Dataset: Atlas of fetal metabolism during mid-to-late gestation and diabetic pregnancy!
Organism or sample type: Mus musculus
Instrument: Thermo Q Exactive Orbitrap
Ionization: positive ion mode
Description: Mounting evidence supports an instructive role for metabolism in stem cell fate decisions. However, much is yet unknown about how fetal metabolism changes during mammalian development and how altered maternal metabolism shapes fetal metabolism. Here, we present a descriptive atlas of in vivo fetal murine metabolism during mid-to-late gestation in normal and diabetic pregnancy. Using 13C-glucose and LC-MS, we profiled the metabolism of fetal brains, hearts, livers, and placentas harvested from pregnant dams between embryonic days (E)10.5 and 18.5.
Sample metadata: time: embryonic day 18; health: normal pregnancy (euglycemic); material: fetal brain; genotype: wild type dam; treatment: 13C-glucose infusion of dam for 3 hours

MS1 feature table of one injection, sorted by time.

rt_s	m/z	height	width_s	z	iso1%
1057	458.883	5.9e3	45	-	-
1057	226.106	4.5e3	42	-	-
1057	322.903	3.9e3	21	-	-
1060	203.955	3.0e4	298	-	-
1060	306.927	9.6e3	59	-	-
1060	218.894	7.9e3	278	-	-
1060	200.950	6.0e3	45	-	-
1060	190.143	5.8e3	249	-	-
1060	321.911	5.2e3	83	-	-
1060	294.054	4.7e3	62	-	-
1060	224.940	4.6e3	24	-	-
1060	242.908	4.2e3	28	-	-
1060	266.913	4.0e3	21	-	-
1060	128.081	3.9e3	28	-	-
1064	296.924	3.1e4	135	-	-
1064	340.914	2.2e4	117	-	-
1064	136.949	1.8e4	222	-	-
1064	378.872	1.0e4	69	-	-
1064	462.856	6.3e3	61	-	-
1064	180.903	5.4e3	56	-	-
1064	255.068	4.2e3	17	-	-
1068	218.947	3.5e4	62	-	-
1068	162.928	3.4e4	305	-	-
1068	262.937	1.2e4	58	-	-
1068	384.903	8.5e3	110	-	-
1068	215.075	8.3e3	292	-	-
1068	157.085	7.8e3	312	-	-
1068	524.854	7.7e3	45	-	-
1068	244.901	7.0e3	31	-	-
1068	146.925	6.1e3	45	-	-
1068	380.019	4.9e3	35	-	-
1068	284.866	4.7e3	18	-	-
1068	139.029	4.6e3	58	-	-
1068	116.107	3.9e3	24	-	-
1071	186.943	9.9e4	51	1	11
1071	202.921	7.4e4	55	-	-
1071	212.127	4.8e4	117	-	-
1071	164.929	4.5e4	55	-	-
1071	362.895	2.3e4	48	-	-
1071	406.885	1.7e4	45	-	-
1071	328.908	1.2e4	34	-	-
1071	284.919	1.1e4	34	-	-
1071	212.111	9.1e3	79	-	-
1071	264.932	8.8e3	48	-	-
1071	528.827	8.4e3	34	-	-
1071	168.043	6.4e3	221	-	-
1071	122.969	6.3e3	229	-	-
1071	188.026	5.8e3	38	-	-
1071	211.168	5.8e3	21	-	-
1071	608.836	5.4e3	28	-	-
1071	221.073	4.9e3	41	-	-
1071	154.086	4.3e3	28	-	-
1074	226.935	7.6e4	41	1	12
1074	140.971	6.4e4	75	-	-
1074	186.911	2.0e4	41	-	-
1074	362.021	1.7e4	38	-	-
1074	184.960	1.5e4	82	-	-
1074	340.039	1.4e4	55	-	-
1074	306.900	1.0e4	20	-	-
1074	298.920	9.6e3	79	-	-
1074	384.877	9.3e3	21	-	-
1074	280.910	7.4e3	31	-	-
1074	490.867	6.1e3	14	-	-
1074	241.084	4.7e3	86	-	-
1078	292.906	5.2e4	34	1	17
1078	206.942	5.1e4	37	-	-
1078	268.892	4.6e4	38	-	-
1078	180.963	3.7e4	51	-	-
1078	250.932	2.7e4	51	-	-
1078	308.884	2.6e4	31	-	-
1078	296.050	2.4e4	48	-	-
1078	226.903	2.1e4	34	-	-
1078	212.174	1.5e4	41	-	-
1078	402.014	1.3e4	27	-	-
1078	204.922	8.9e3	41	-	-
1078	424.021	8.6e3	31	-	-
1078	450.849	8.2e3	14	-	-
1078	396.873	6.8e3	13	-	-
1078	335.156	6.3e3	228	-	-
1078	240.929	5.7e3	17	-	-
1078	193.142	5.6e3	51	-	-
1081	484.893	5.0e4	30	-	-
1081	358.878	4.0e4	24	-	-
1081	398.870	2.8e4	23	-	-
1081	312.906	2.7e4	27	-	-
1081	374.855	1.8e4	27	-	-
1081	356.895	1.7e4	34	-	-
1081	530.811	1.6e4	20	-	-
1081	266.895	1.4e4	24	-	-
1081	414.847	1.4e4	23	-	-
1081	636.777	1.2e4	13	-	-
1081	546.790	8.0e3	17	-	-
1081	356.854	7.1e3	17	-	-
1081	234.180	5.6e3	62	-	-
1081	550.811	5.1e3	13	-	-
1084	464.842	2.7e4	23	-	-
1084	378.877	2.4e4	23	-	-
1084	286.927	1.4e4	34	-	-
1084	444.848	1.4e4	27	-	-
1084	570.806	1.1e4	23	-	-
1084	212.114	9.9e3	20	-	-
1084	506.848	7.7e3	27	-	-
1084	440.875	7.1e3	65	-	-
1088	418.868	8.1e3	13	-	-
1088	484.841	8.0e3	20	-	-
1088	678.784	6.7e3	13	-	-
1088	135.080	5.7e3	137	-	-
1088	189.112	5.0e3	41	-	-
1091	89.107	1.1e5	315	-	-
1091	581.834	1.1e4	24	-	-
1091	592.798	9.3e3	24	-	-
1091	531.813	8.0e3	20	-	-
1091	403.883	7.4e3	27	-	-
1091	562.813	5.7e3	17	-	-
1094	424.862	9.4e4	31	-	-
1094	800.807	9.1e4	28	1	14
1094	676.807	4.7e4	31	-	-
1094	738.807	4.7e4	31	-	-
1094	663.844	4.4e4	24	-	-
1094	685.825	4.3e4	24	-	-
1094	705.835	4.3e4	24	-	-
1094	621.853	3.8e4	27	-	-
1094	508.844	3.6e4	31	-	-
1094	643.834	3.4e4	24	-	-
1094	552.807	3.3e4	31	-	-
1094	486.836	2.9e4	31	-	-
1094	614.808	2.7e4	34	-	-
1094	747.825	2.6e4	28	-	-
1094	696.816	2.3e4	24	-	-
1094	946.790	1.7e4	28	-	-
1094	873.799	1.6e4	24	-	-
1094	990.754	1.4e4	20	-	-
1094	707.807	1.3e4	17	-	-
1094	623.825	1.1e4	17	-	-
1094	801.309	1.1e4	20	2	123
1094	804.753	9.5e3	20	-	-
1094	875.771	9.3e3	17	-	-
1094	885.291	9.2e3	17	2	105
1094	686.327	8.6e3	14	-	-
1094	706.335	8.3e3	17	-	-
1094	185.153	6.2e3	312	-	-
1098	632.844	1.3e5	31	1	11
1098	716.825	1.2e5	31	1	11
1098	884.790	7.8e4	28	1	12
1098	446.844	7.7e4	31	-	-
1098	654.826	7.6e4	31	1	9
1098	674.835	6.1e4	24	-	-
1098	758.816	5.1e4	24	1	17
1098	256.057	4.6e4	260	-	-
1098	968.772	4.5e4	28	1	18
1098	842.799	4.2e4	24	-	-
1098	727.816	4.2e4	24	-	-
1098	822.789	4.1e4	28	-	-
1098	590.853	4.0e4	24	-	-
1098	769.807	3.8e4	24	-	-
1098	778.826	3.8e4	31	-	-
1098	811.798	3.6e4	24	-	-
1098	926.781	3.4e4	24	-	-
1098	853.789	3.4e4	24	-	-
1098	601.843	3.2e4	24	-	-
1098	698.789	3.1e4	31	-	-
1098	72.081	2.9e4	333	-	-
1098	895.781	2.8e4	24	-	-
1098	530.827	2.8e4	28	-	-
1098	212.032	2.6e4	90	-	-
1098	937.771	2.5e4	20	-	-
1098	789.817	2.4e4	24	-	-
1098	579.862	2.2e4	24	-	-
1098	831.808	2.1e4	24	-	-
1098	864.780	2.1e4	20	-	-
1098	979.763	2.0e4	20	-	-
1098	780.798	1.9e4	20	-	-
1098	559.853	1.9e4	27	-	-
1098	358.891	1.8e4	31	-	-
1098	915.791	1.5e4	20	-	-
1098	166.974	1.5e4	138	-	-
1098	782.772	1.5e4	31	-	-
1098	948.761	1.3e4	17	-	-
1098	928.752	1.3e4	24	-	-
1098	844.771	1.3e4	20	-	-
1098	528.853	1.2e4	24	-	-
1098	675.336	1.2e4	20	-	-
1098	168.937	1.1e4	27	-	-
1098	791.789	1.1e4	17	-	-
1098	759.317	1.1e4	17	2	84
1098	720.772	1.0e4	24	-	-
1098	917.762	1.0e4	17	-	-
1098	633.345	9.9e3	20	-	-
1098	770.309	9.4e3	17	-	-
1098	927.283	8.9e3	17	-	-
1098	812.300	8.8e3	17	-	-
1098	749.798	8.8e3	20	-	-
1098	314.901	6.8e3	17	-	-
1098	537.871	6.5e3	14	-	-
1098	70.316	5.9e3	13	-	-
1098	219.098	5.3e3	27	-	-
1101	340.880	1.7e5	38	1	4
1101	526.880	1.6e5	31	1	7
1101	402.880	1.3e5	34	-	-
1101	358.916	1.3e5	34	1	7
1101	486.862	1.0e5	31	1	7
1101	548.862	1.0e5	31	1	10
1101	212.935	9.0e4	24	-	-
1101	380.872	8.8e4	31	-	-
1101	464.880	8.5e4	31	1	7
1101	570.844	8.4e4	31	1	7
1101	252.927	8.2e4	31	-	-
1101	610.862	6.3e4	31	-	-
1101	694.844	5.9e4	31	1	9
1101	592.825	4.1e4	31	-	-
1101	442.898	3.9e4	31	-	-
1101	906.772	3.3e4	28	-	-
1101	105.042	2.5e4	31	-	-
1101	228.950	2.2e4	75	-	-
1101	147.997	2.1e4	24	-	-
1101	216.065	2.0e4	62	-	-
1101	636.789	1.8e4	24	-	-
1101	862.809	1.7e4	27	-	-
1101	612.834	1.7e4	24	-	-
1101	257.098	1.5e4	38	-	-
1101	760.789	1.5e4	31	-	-
1101	717.328	1.4e4	20	-	-
1101	143.984	1.3e4	34	-	-
1101	405.197	1.3e4	312	-	-
1101	165.011	1.2e4	28	-	-
1101	843.299	1.2e4	17	-	-
1101	665.815	1.1e4	24	-	-
1101	658.770	9.7e3	24	-	-
1101	104.008	9.3e3	21	-	-
1101	833.780	9.3e3	17	-	-
1101	854.291	9.3e3	13	-	-
1101	664.345	7.5e3	20	-	-
1101	896.281	7.3e3	13	-	-
1101	118.005	6.8e3	51	-	-
1101	149.059	6.7e3	186	-	-
1101	591.355	6.6e3	20	-	-
1101	84.045	5.2e3	117	-	-
1101	174.148	5.1e3	151	-	-
1101	187.132	4.9e3	28	-	-
1105	208.937	4.4e4	38	-	-
1105	128.968	3.8e4	24	-	-
1105	142.005	3.7e4	82	-	-
1105	128.948	2.3e4	24	-	-
1105	168.969	1.7e4	27	-	-
1105	128.957	1.7e4	24	-	-
1105	168.938	1.3e4	21	-	-
1105	128.946	1.1e4	24	-	-
1108	766.803	2.2e4	14	-	-
1108	724.812	2.2e4	11	-	-
1108	682.821	2.2e4	11	-	-
1108	808.794	1.8e4	14	-	-
1108	640.830	1.8e4	11	-	-
1108	850.785	1.8e4	14	-	-
1108	693.811	1.6e4	14	-	-
1108	892.776	1.5e4	14	-	-
1108	735.802	1.4e4	21	-	-
1108	819.785	1.3e4	21	-	-
1108	755.812	1.2e4	21	-	-
1108	861.776	1.2e4	21	-	-
1108	777.794	1.2e4	21	-	-
1112	356.853	4.7e4	18	-	-
1112	542.854	4.7e4	18	-	-
1112	648.817	3.7e4	14	-	-
1112	732.799	3.1e4	14	-	-
1112	564.836	3.0e4	14	-	-
1112	502.835	2.9e4	14	-	-
1112	396.846	2.8e4	14	-	-
1112	586.817	2.1e4	14	-	-
1112	462.817	2.1e4	14	-	-
1115	312.890	1.1e5	18	-	-
1115	334.872	8.9e4	18	-	-
1115	290.882	8.6e4	18	-	-
1115	396.872	5.1e4	18	-	-
1115	228.908	3.7e4	21	-	-
1115	290.908	3.7e4	17	-	-
1115	186.917	3.4e4	17	-	-
1115	418.854	3.0e4	14	-	-
1115	374.890	2.7e4	14	-	-
1115	480.854	2.3e4	14	-	-
1115	268.900	2.1e4	18	-	-
1115	224.911	1.8e4	14	-	-
1115	84.911	1.5e4	28	-	-
1115	144.909	1.4e4	24	-	-
1115	144.933	1.2e4	17	-	-
1115	144.920	9.7e3	14	-	-
1115	197.016	6.0e3	17	-	-
1115	86.909	6.0e3	14	-	-
1115	200.200	5.8e3	75	-	-
1119	266.864	1.6e5	17	-	-
1119	328.864	7.5e4	17	-	-
1119	350.846	6.3e4	14	-	-
1119	306.856	5.8e4	14	-	-
1119	412.846	3.8e4	14	-	-
1119	268.862	2.1e4	17	-	-
1119	272.031	2.0e4	41	-	-
1119	222.916	1.1e4	14	-	-
1122	202.891	6.3e4	31	-	-
1122	366.819	4.6e4	17	-	-
1122	322.830	4.3e4	20	-	-
1122	590.776	4.0e4	21	-	-
1122	428.820	3.8e4	17	-	-
1122	528.776	1.8e4	14	-	-
1122	490.819	1.6e4	14	-	-
1122	466.775	1.3e4	21	-	-
1122	228.005	1.0e4	49	-	-
1122	144.906	9.5e3	24	-	-
1126	244.882	4.4e4	31	-	-
1126	306.882	4.4e4	31	-	-
1126	628.731	2.9e4	21	-	-
1126	446.791	1.8e4	27	-	-
1126	404.775	1.3e4	21	-	-
1126	766.641	1.1e4	17	-	-
1129	122.945	1.5e5	38	-	-
1129	80.954	5.0e4	38	-	-
1129	284.836	4.0e4	27	-	-
1129	160.922	2.7e4	34	-	-
1129	544.750	2.7e4	31	-	-
1129	406.838	2.6e4	27	-	-
1129	506.793	2.5e4	31	-	-
1129	160.880	2.4e4	27	-	-
1129	164.897	2.3e4	31	-	-
1129	346.836	1.8e4	27	-	-
1129	646.703	1.6e4	31	-	-
1129	384.791	1.4e4	24	-	-
1129	828.642	1.4e4	24	-	-
1129	846.614	1.3e4	31	-	-
1129	482.749	1.2e4	31	-	-
1129	928.596	1.2e4	31	-	-
1129	684.690	1.1e4	35	-	-
1129	340.802	1.0e4	20	-	-
1129	803.624	9.6e3	28	-	-
1129	200.934	8.2e3	24	-	-
1129	694.680	7.9e3	24	-	-
1132	282.838	1.9e5	27	-	-
1132	344.838	9.1e4	27	-	-
1132	444.794	5.3e4	27	-	-
1132	606.749	5.3e4	34	-	-
1132	382.793	5.1e4	31	-	-
1132	176.899	4.8e4	34	-	-
1132	644.705	4.5e4	31	-	-
1132	338.804	3.9e4	31	-	-
1132	137.980	3.4e4	96	-	-
1132	421.171	2.7e4	72	-	-
1132	94.905	2.3e4	24	-	-
1132	608.748	2.2e4	27	-	-
1132	157.979	1.7e4	82	-	-
1132	273.072	1.6e4	41	-	-
1132	582.704	1.6e4	27	-	-
1132	198.897	1.6e4	31	-	-
1132	176.887	1.5e4	13	-	-
1132	124.943	1.3e4	34	-	-
1132	351.129	1.1e4	89	-	-
1132	682.659	1.1e4	31	-	-
1132	634.712	1.1e4	24	-	-
1132	882.569	1.1e4	48	-	-
1132	733.668	1.1e4	31	-	-
1132	652.691	1.1e4	41	-	-
1132	753.645	9.9e3	31	-	-
1132	546.747	9.7e3	34	-	-
1132	626.722	9.5e3	38	-	-
1132	178.901	9.3e3	31	-	-
1132	350.005	9.2e3	62	-	-
1132	946.569	8.5e3	38	-	-
1132	784.646	8.2e3	31	-	-
1132	150.026	7.0e3	34	-	-
1132	159.958	7.0e3	31	-	-
1132	600.677	6.6e3	17	-	-
1136	438.786	1.5e5	21	-	-
1136	218.865	1.4e5	27	-	-
1136	288.005	1.2e5	62	1	8
1136	180.870	1.1e5	24	-	-
1136	460.767	1.1e5	28	-	-
1136	234.839	1.0e5	24	-	-
1136	300.810	1.0e5	24	-	-
1136	243.979	1.0e5	45	-	-
1136	622.723	9.7e4	31	-	-
1136	422.812	8.7e4	24	-	-
1136	398.767	7.3e4	28	-	-
1136	522.768	7.2e4	28	-	-
1136	79.990	6.6e4	27	-	-
1136	362.809	6.4e4	24	-	-
1136	660.679	6.0e4	55	1	23
1136	440.784	5.3e4	24	-	-
1136	354.778	5.2e4	24	-	-
1136	232.039	5.0e4	75	-	-
1136	478.739	4.4e4	31	-	-
1136	560.723	4.4e4	55	1	20
1136	624.721	4.3e4	31	-	-
1136	324.854	4.1e4	24	-	-
1136	240.872	4.0e4	24	-	-
1136	760.634	3.7e4	55	1	30
1136	172.918	3.6e4	79	-	-
1136	94.919	3.3e4	17	-	-
1136	540.739	3.3e4	24	-	-
1136	160.878	3.2e4	24	-	-
1136	722.678	3.2e4	31	-	-
1136	370.752	3.2e4	28	-	-
1136	744.660	2.8e4	42	1	33
1136	524.765	2.8e4	28	-	-
1136	400.765	2.7e4	34	-	-
